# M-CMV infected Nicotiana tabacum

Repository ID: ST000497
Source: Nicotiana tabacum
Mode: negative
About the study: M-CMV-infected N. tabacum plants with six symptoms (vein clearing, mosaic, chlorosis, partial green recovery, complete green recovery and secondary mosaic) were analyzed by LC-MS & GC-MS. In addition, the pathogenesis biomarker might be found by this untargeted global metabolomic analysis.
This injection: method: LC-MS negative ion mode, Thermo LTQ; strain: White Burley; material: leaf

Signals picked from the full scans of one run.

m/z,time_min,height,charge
682.7,5.71,5.9e3,-
808.7,5.71,5.9e3,1
644.0,5.71,5.9e3,-
497.6,5.71,2.3e3,-
535.1,5.71,2.2e3,-
953.3,5.71,2.1e3,-
391.5,5.71,1.7e3,-
524.6,5.71,1.6e3,-
394.2,5.71,1.6e3,-
376.7,5.71,1.5e3,-
925.7,5.71,3.8e3,-
722.8,5.71,2.6e3,-
607.8,5.71,2.5e3,-
708.0,5.71,2.3e3,-
126.1,5.71,2.0e3,-
677.9,5.71,1.3e3,-
804.4,5.71,1.2e3,-
314.6,5.72,4.9e3,-
666.0,5.72,4.8e3,-
419.6,5.72,4.3e3,-
180.1,5.72,4.0e3,-
477.6,5.72,3.8e3,-
375.5,5.72,3.3e3,-
924.8,5.72,3.2e3,-
942.8,5.72,3.0e3,-
806.0,5.72,2.9e3,-
813.9,5.72,2.7e3,-
624.0,5.72,2.4e3,-
298.5,5.72,1.8e3,-
902.0,5.72,1.4e3,-
697.3,5.73,5.8e3,-
592.7,5.73,5.3e3,-
870.2,5.73,4.0e3,-
389.3,5.73,3.2e3,-
706.6,5.73,3.1e3,-
465.7,5.73,2.9e3,-
383.6,5.73,2.7e3,-
752.7,5.73,2.2e3,-
235.3,5.73,1.8e3,-
749.6,5.73,1.2e3,-
695.3,5.73,5.7e3,-
691.1,5.73,5.3e3,1
511.7,5.73,4.9e3,-
923.1,5.73,4.9e3,-
705.9,5.73,3.2e3,-
264.3,5.73,2.7e3,-
506.1,5.73,2.7e3,-
326.8,5.73,2.6e3,-
535.7,5.73,2.3e3,-
823.5,5.73,2.3e3,-
796.6,5.73,2.2e3,-
743.7,5.73,1.8e3,-
421.7,5.73,1.6e3,-
515.5,5.74,4.7e3,1
836.2,5.74,4.5e3,-
860.2,5.74,4.3e3,1
228.4,5.74,2.3e3,-
869.2,5.74,2.0e3,-
464.0,5.74,1.8e3,-
480.5,5.74,1.4e3,-
727.5,5.74,1.2e3,-
377.5,5.74,1.1e3,-
902.8,5.74,9.2e2,-
360.5,5.75,4.4e3,-
684.0,5.75,3.7e3,-
693.3,5.75,3.1e3,-
327.5,5.75,2.7e3,-
708.7,5.75,2.3e3,-
200.3,5.75,2.0e3,-
438.7,5.75,2.0e3,-
292.4,5.75,1.2e3,-
233.3,5.76,5.1e3,-
606.9,5.76,4.2e3,-
840.6,5.76,3.9e3,-
656.4,5.76,3.4e3,-
694.2,5.76,2.8e3,-
239.3,5.76,2.5e3,-
413.7,5.76,1.4e3,-
435.6,5.76,1.3e3,-
892.6,5.76,1.1e3,-
420.7,5.76,5.1e3,-
415.3,5.76,3.5e3,-
527.7,5.76,3.3e3,-
554.7,5.76,2.8e3,-
849.4,5.76,2.7e3,-
539.7,5.76,2.5e3,-
108.0,5.76,2.4e3,-
779.5,5.76,2.0e3,-
605.7,5.76,1.6e3,-
435.3,5.76,1.3e3,-
408.3,5.77,2.7e3,-
803.8,5.77,2.5e3,-
867.8,5.77,2.1e3,-
980.8,5.77,1.7e3,-
116.1,5.77,1.3e3,-
363.2,5.77,4.0e3,-
857.3,5.77,3.6e3,-
365.5,5.77,3.6e3,-
226.5,5.77,3.0e3,-
841.6,5.77,2.6e3,-
